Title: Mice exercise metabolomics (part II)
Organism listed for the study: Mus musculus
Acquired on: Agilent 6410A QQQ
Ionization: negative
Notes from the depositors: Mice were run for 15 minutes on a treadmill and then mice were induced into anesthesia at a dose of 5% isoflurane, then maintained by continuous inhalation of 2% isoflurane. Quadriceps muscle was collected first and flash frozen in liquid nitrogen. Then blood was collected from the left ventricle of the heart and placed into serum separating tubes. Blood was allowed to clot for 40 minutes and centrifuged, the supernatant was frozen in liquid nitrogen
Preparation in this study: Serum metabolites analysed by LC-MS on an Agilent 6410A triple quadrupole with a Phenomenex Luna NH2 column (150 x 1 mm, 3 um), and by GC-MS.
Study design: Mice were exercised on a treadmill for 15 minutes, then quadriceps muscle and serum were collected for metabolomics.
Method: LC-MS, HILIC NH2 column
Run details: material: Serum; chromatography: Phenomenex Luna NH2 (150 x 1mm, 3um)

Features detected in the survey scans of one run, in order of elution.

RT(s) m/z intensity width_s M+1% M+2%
427 357.071 2.2e3 11 - -
428 374.176 1.5e3 7 - -
428 694.952 8.2e2 17 - -
429 410.153 1.1e3 9 - -
430 375.199 9.5e2 15 - -
430 492.131 8.4e2 9 - -
432 237.092 1.4e3 35 - -
432 267.220 8.0e2 19 - -
433 254.179 8.7e2 9 - -
433 188.106 8.6e2 8 - -
434 232.924 1.2e3 21 - -
434 304.058 1.2e3 23 - -
434 194.908 1.1e3 17 - -
434 258.921 1.1e3 32 - -
435 172.099 3.0e3 10 - -
436 305.049 2.5e3 50 - -
436 138.021 8.8e2 39 - -
437 330.976 8.8e2 26 - -
438 325.026 1.7e3 14 - -
438 329.096 8.6e2 8 - -
438 331.102 8.6e2 6 - -
438 149.059 8.0e2 10 - -
439 180.990 1.4e3 63 - -
439 345.088 1.3e3 19 - -
439 199.805 1.1e3 11 - -
439 280.982 9.7e2 12 - -
439 250.039 9.2e2 8 - -
439 145.092 8.8e2 11 - -
439 276.052 8.5e2 9 - -
439 201.143 8.5e2 6 - -
440 482.120 1.4e3 33 - -
441 208.934 3.1e3 47 - -
441 599.095 9.2e2 47 - -
442 131.071 2.6e3 14 - -
442 141.018 1.7e3 94 - -
443 286.912 8.7e2 31 - -
443 377.083 8.0e2 7 - -
444 208.071 1.9e3 43 - -
444 195.810 1.7e3 49 - -
444 194.905 1.4e3 42 - -
445 235.181 1.1e3 81 - -
445 209.069 9.5e2 23 - -
445 203.100 8.7e2 12 - -
446 197.808 2.1e3 116 - -
446 230.986 1.4e3 51 - -
446 227.139 1.2e3 12 - -
448 171.103 3.3e3 14 - -
448 171.136 2.2e3 21 - -
448 241.217 1.0e3 107 - -
449 280.986 9.2e2 20 - -
450 329.235 1.2e3 27 - -
450 271.086 1.1e3 26 - -
451 176.046 2.1e3 123 - -
451 199.171 9.3e2 9 - -
451 199.807 9.3e2 8 - -
451 326.032 8.2e2 67 - -
452 163.041 1.5e3 13 - -
452 232.923 1.3e3 28 - -
452 484.120 1.1e3 21 - -
452 244.180 9.1e2 11 - -
452 305.052 8.8e2 11 - -
452 265.146 7.9e2 14 - -
452 240.023 7.8e2 16 - -
453 274.176 1.8e3 35 - -
453 194.908 1.4e3 10 - -
453 276.049 1.1e3 8 - -
453 121.029 1.0e3 43 - -
453 388.132 9.9e2 34 - -
453 347.087 7.9e2 8 - -
454 390.165 9.6e2 6 - -
454 112.052 8.7e2 32 - -
454 250.043 8.4e2 8 - -
454 380.976 8.2e2 59 - -
455 514.285 2.4e3 13 33 16
455 188.104 1.8e3 28 - -
455 202.050 9.0e2 33 - -
456 345.090 1.7e3 30 - -
456 597.097 1.2e3 73 - -
456 148.042 8.9e2 14 - -
456 377.089 8.3e2 40 - -
456 145.098 8.1e2 12 - -
457 238.027 2.2e3 26 - -
457 210.932 1.7e3 42 - -
457 236.093 1.4e3 13 - -
457 215.031 1.1e3 19 - -
458 140.987 1.8e3 13 - -
458 180.990 1.3e3 9 - -
458 262.067 1.1e3 8 - -
459 274.053 2.5e3 42 - -
459 263.056 1.9e3 19 - -
459 225.069 1.3e3 7 - -
459 542.142 1.1e3 11 - -
459 227.202 1.0e3 6 - -
460 189.107 1.9e3 9 - -
460 329.092 1.2e3 38 - -
460 316.062 1.1e3 39 - -
460 184.097 9.3e2 18 - -
461 325.020 2.1e3 12 - -
461 141.015 1.8e3 33 - -
461 331.104 9.0e2 12 - -
462 540.142 2.7e3 82 - -
462 276.052 1.2e3 17 - -
462 222.028 1.2e3 13 - -
462 330.084 1.1e3 16 - -
462 288.067 8.8e2 40 - -
463 263.053 1.9e3 19 - -
463 339.034 1.5e3 39 - -
463 227.200 1.3e3 8 - -
463 262.061 1.1e3 13 - -
463 347.092 9.0e2 22 - -
464 203.104 1.2e3 32 - -
465 182.048 3.9e3 18 - -
465 202.109 1.9e3 14 - -
465 243.124 1.7e3 15 - -
465 171.137 1.7e3 27 - -
465 286.101 9.2e2 8 - -
465 329.231 8.7e2 8 - -
465 265.149 8.0e2 16 - -
466 183.963 2.2e3 13 - -
467 417.071 1.1e3 20 - -
467 235.105 7.9e2 14 - -
468 192.066 2.7e3 14 - -
468 176.047 1.3e3 12 - -
468 180.990 1.1e3 24 - -
468 280.982 1.0e3 28 - -
468 329.096 8.6e2 8 - -
468 328.961 8.2e2 12 - -
469 258.920 9.8e2 21 - -
469 433.974 9.4e2 13 - -
470 418.000 2.1e3 11 - -
470 160.843 9.1e2 25 - -
470 162.839 8.6e2 100 - -
471 177.041 1.2e3 18 - -
471 271.154 1.1e3 19 - -
471 795.979 1.1e3 28 82 -
471 330.976 8.9e2 9 - -
471 434.130 8.5e2 13 - -
472 543.017 2.1e3 11 18 -
472 793.046 1.5e3 9 - -
472 336.080 1.2e3 20 - -
472 136.890 9.8e2 16 - -
472 705.992 8.1e2 44 - -
473 558.989 1.3e3 12 - -
473 164.003 1.2e3 11 - -
473 136.892 1.1e3 36 - -
473 204.066 9.6e2 9 - -
474 286.103 9.8e2 29 - -
475 288.977 1.6e3 9 - -
476 918.059 1.1e3 12 28 41
476 1043.073 9.6e2 12 45 -
477 1039.063 1.1e3 50 - -
477 664.018 8.1e2 19 - -
478 912.051 2.9e3 20 28 46
478 795.479 1.2e3 32 - -
478 227.202 1.1e3 30 - -
478 185.082 9.2e2 13 - -
479 898.074 3.6e3 22 - -
479 897.079 2.3e3 53 - -
479 789.034 1.3e3 16 31 -
479 784.484 8.1e2 24 93 -
480 787.035 3.0e3 23 - -
481 1148.104 2.3e3 45 36 32
481 1164.078 8.5e2 45 - -
482 1003.212 1.6e3 12 - -
482 1137.113 1.5e3 38 - -
482 1149.105 8.6e2 49 86 -
483 1199.121 1.7e3 39 - -
483 1162.080 1.5e3 46 - -
484 1127.631 1.5e3 6 58 -
484 785.491 9.2e2 24 62 -
485 228.160 2.4e3 13 - -
485 876.591 8.3e2 7 - -
486 1135.114 2.4e3 39 - -
486 1197.621 2.3e3 40 73 -
486 1072.606 1.7e3 40 95 49
487 758.470 1.7e3 18 92 -
487 1074.106 1.1e3 40 - -
487 1144.099 9.8e2 36 - -
488 118.055 1.1e3 9 - -
489 773.007 3.6e3 13 - -
489 1198.620 2.9e3 40 - -
489 1135.614 1.7e3 40 96 -
490 773.490 2.6e3 26 - -
490 759.978 1.9e3 20 - -
492 880.082 1.4e3 35 - -
492 939.596 1.0e3 13 - -
492 1045.014 8.1e2 21 - -
493 628.061 3.0e3 38 - -
493 759.477 2.3e3 23 - -
493 746.471 1.2e3 20 - -
495 774.001 1.4e3 20 - -
495 253.018 1.3e3 31 - -
495 112.051 7.9e2 34 - -
495 755.072 7.9e2 23 - -
496 1190.129 2.8e3 26 78 -
496 1130.120 1.2e3 32 - -
496 746.971 1.1e3 19 - -
496 81.955 9.4e2 26 - -
496 299.105 8.4e2 13 - -
497 938.100 3.4e3 26 93 -
497 119.977 1.5e3 40 - -
499 773.018 2.3e3 4 - -
499 252.022 2.3e3 26 - -
499 121.030 1.7e3 12 - -
499 128.008 1.4e3 26 - -
500 1129.122 2.3e3 30 - -
500 1005.103 1.1e3 29 - -
501 999.608 3.5e3 25 83 -
501 761.994 3.3e3 29 66 -
501 375.039 2.3e3 15 - -
501 106.981 1.5e3 26 - -
501 774.499 1.1e3 30 36 -
502 875.593 3.5e3 26 - -
502 190.054 1.6e3 9 - -
503 754.077 1.5e3 35 - -
504 64.971 8.0e2 23 - -
506 173.118 2.8e3 11 - -
506 178.047 1.0e3 7 - -
508 734.971 3.9e3 25 - -
508 1136.113 2.4e3 41 - -
508 176.042 1.4e3 10 - -
509 214.144 1.6e3 11 21 -
509 762.999 1.4e3 21 - -
509 162.837 7.9e2 16 - -
510 721.963 1.3e3 29 - -
511 1003.211 1.8e3 9 37 29
511 1073.106 1.2e3 39 125 -
512 1037.066 1.8e3 20 35 -
512 1147.109 1.7e3 50 - -
512 256.234 1.1e3 8 - -
514 721.462 1.6e3 22 - -
516 522.035 2.1e3 27 - -
516 662.020 1.5e3 25 - -
516 539.003 1.2e3 29 - -
516 74.025 1.2e3 21 - -
516 208.068 1.1e3 13 - -
516 199.803 1.0e3 19 - -
517 539.137 2.3e3 25 27 33
517 722.970 1.7e3 25 - -
517 299.102 1.6e3 23 - -
517 789.034 1.2e3 24 - -
517 880.047 8.7e2 6 - -
518 773.053 3.6e3 19 - -
518 126.105 1.1e3 16 - -
518 809.017 8.8e2 24 - -
518 647.049 8.7e2 26 - -
519 918.058 1.3e3 19 - -
519 1043.071 1.0e3 16 - -
519 709.460 8.1e2 9 - -
520 722.468 2.5e3 28 - -
520 396.018 1.9e3 26 - -
520 330.980 9.5e2 12 - -
520 180.991 7.9e2 4 - -
521 750.495 2.7e3 39 - -
521 793.043 1.3e3 23 31 -
522 774.048 8.5e2 9 68 -
523 469.099 8.3e2 14 - -
524 288.974 1.4e3 16 - -
524 172.957 1.0e3 13 - -
525 279.231 1.1e3 35 - -
525 880.027 8.4e2 8 - -
526 997.014 1.4e3 253 - -
526 433.973 8.7e2 11 - -
526 469.106 8.2e2 17 - -
527 558.989 1.3e3 23 - -
527 208.070 1.2e3 21 - -
528 272.007 1.9e3 17 - -
528 418.000 1.7e3 11 - -
528 751.505 1.0e3 40 - -
528 180.989 9.3e2 15 - -
528 271.152 7.8e2 16 - -
529 543.014 1.9e3 29 - -
529 771.480 7.8e2 10 - -
530 273.000 2.7e3 33 - -
530 227.066 8.1e2 8 - -
531 433.976 9.8e2 16 - -
532 127.000 1.2e3 6 - -
532 709.464 7.9e2 15 - -
533 418.003 1.9e3 14 - -
533 280.983 1.2e3 31 - -
533 544.993 7.9e2 14 - -
534 167.044 1.9e3 26 - -
535 1040.039 1.6e3 44 - -
536 203.020 3.4e3 11 - -
536 313.114 1.5e3 19 - -
536 261.056 1.4e3 16 - -
536 235.183 8.6e2 26 - -
537 285.101 2.5e3 90 - -
537 308.033 1.7e3 21 - -
537 205.021 1.4e3 15 - -
538 159.103 2.3e3 18 14 -
538 125.095 1.3e3 10 - -
539 738.499 3.8e3 39 62 -
539 109.041 2.3e3 19 - -
539 172.960 1.5e3 14 - -
539 299.109 1.2e3 25 - -
539 280.986 9.8e2 13 - -
540 272.088 7.8e2 20 - -
541 187.102 2.0e3 10 - -
541 227.199 1.0e3 14 - -
541 330.977 9.9e2 33 - -
541 218.996 9.7e2 17 - -
542 193.055 1.6e3 57 - -
542 125.097 1.2e3 13 - -
542 180.992 1.0e3 10 - -
543 297.112 3.2e3 21 - -
543 697.463 1.8e3 25 71 -
543 183.963 1.8e3 47 - -
543 347.114 8.8e2 19 - -
544 739.505 1.4e3 40 - -
545 263.054 1.1e3 15 - -
546 187.099 1.9e3 11 - -
546 208.073 1.3e3 31 - -
546 248.042 1.1e3 18 - -
547 130.993 1.3e3 23 - -
547 274.052 1.2e3 15 - -
548 417.999 8.5e2 6 - -
549 346.119 3.2e3 27 - -
550 195.812 2.1e3 44 - -
550 176.046 1.5e3 56 - -
550 59.015 1.3e3 57 - -
550 256.237 1.3e3 79 - -
550 129.094 9.5e2 24 - -
550 751.005 9.1e2 10 - -
551 698.470 1.8e3 36 88 -
551 727.507 8.1e2 15 - -
552 230.986 1.4e3 60 - -
552 223.040 1.3e3 25 - -
552 227.203 1.2e3 9 - -
552 727.497 9.0e2 30 - -
553 417.070 8.4e2 16 - -
555 727.001 1.7e3 39 40 -
555 143.108 1.7e3 79 - -
555 130.994 1.2e3 19 - -
555 880.022 8.9e2 31 - -
555 262.059 8.0e2 7 - -
557 250.040 9.6e2 12 - -
558 713.491 2.3e3 34 60 -
558 321.129 9.1e2 12 - -
559 699.476 1.4e3 11 62 -
560 280.984 1.2e3 26 - -
561 199.806 1.3e3 43 - -
561 210.933 9.2e2 13 - -
561 194.908 9.2e2 9 - -
562 616.364 1.3e3 10 74 -
562 168.034 1.2e3 18 - -
563 136.891 1.3e3 19 - -
563 332.076 8.8e2 13 - -
564 171.139 1.6e3 89 - -
564 325.024 1.3e3 9 - -
564 115.077 1.3e3 78 - -
564 330.079 1.2e3 12 - -
564 262.064 9.7e2 17 - -
564 330.980 8.4e2 14 - -
565 134.896 3.2e3 20 - -
565 277.057 9.3e2 5 - -
565 180.990 9.0e2 27 - -
566 714.495 8.1e2 21 - -
567 195.044 1.9e3 15 - -
568 339.034 1.8e3 26 - -
568 288.069 1.0e3 31 - -
568 277.054 8.1e2 11 - -
569 263.055 2.8e3 27 - -
569 271.156 1.2e3 14 - -
569 265.148 1.1e3 62 - -
569 423.099 9.7e2 19 - -
570 570.283 1.2e3 14 - -
570 699.481 8.8e2 6 - -
570 700.486 8.5e2 14 62 -
571 329.094 1.4e3 36 - -
571 235.039 1.2e3 14 - -
571 199.171 9.6e2 34 - -
571 208.070 8.6e2 8 - -
572 417.073 8.8e2 22 - -
572 161.993 7.9e2 7 - -
573 195.041 1.9e3 12 - -
573 182.012 1.7e3 20 - -
573 316.065 1.3e3 15 - -
573 702.194 1.2e3 26 - -
574 274.053 3.3e3 31 - -
574 172.958 1.8e3 44 - -
574 331.105 1.5e3 15 - -
574 325.024 1.5e3 9 - -
574 691.438 8.4e2 23 - -
575 345.090 2.6e3 21 - -
575 276.052 1.0e3 24 - -
576 592.364 1.8e3 10 68 -
576 330.080 1.6e3 13 - -
576 347.095 1.3e3 21 - -
576 341.032 8.6e2 34 - -
577 258.921 2.3e3 15 20 -
577 593.370 1.8e3 9 56 -
577 1185.736 1.6e3 9 75 106
577 689.440 1.5e3 26 - -
578 334.150 1.6e3 27 - -
578 126.008 1.4e3 6 - -
578 232.927 1.2e3 10 - -
578 137.039 9.2e2 10 - -
579 339.038 1.6e3 9 - -
579 232.923 1.1e3 19 - -
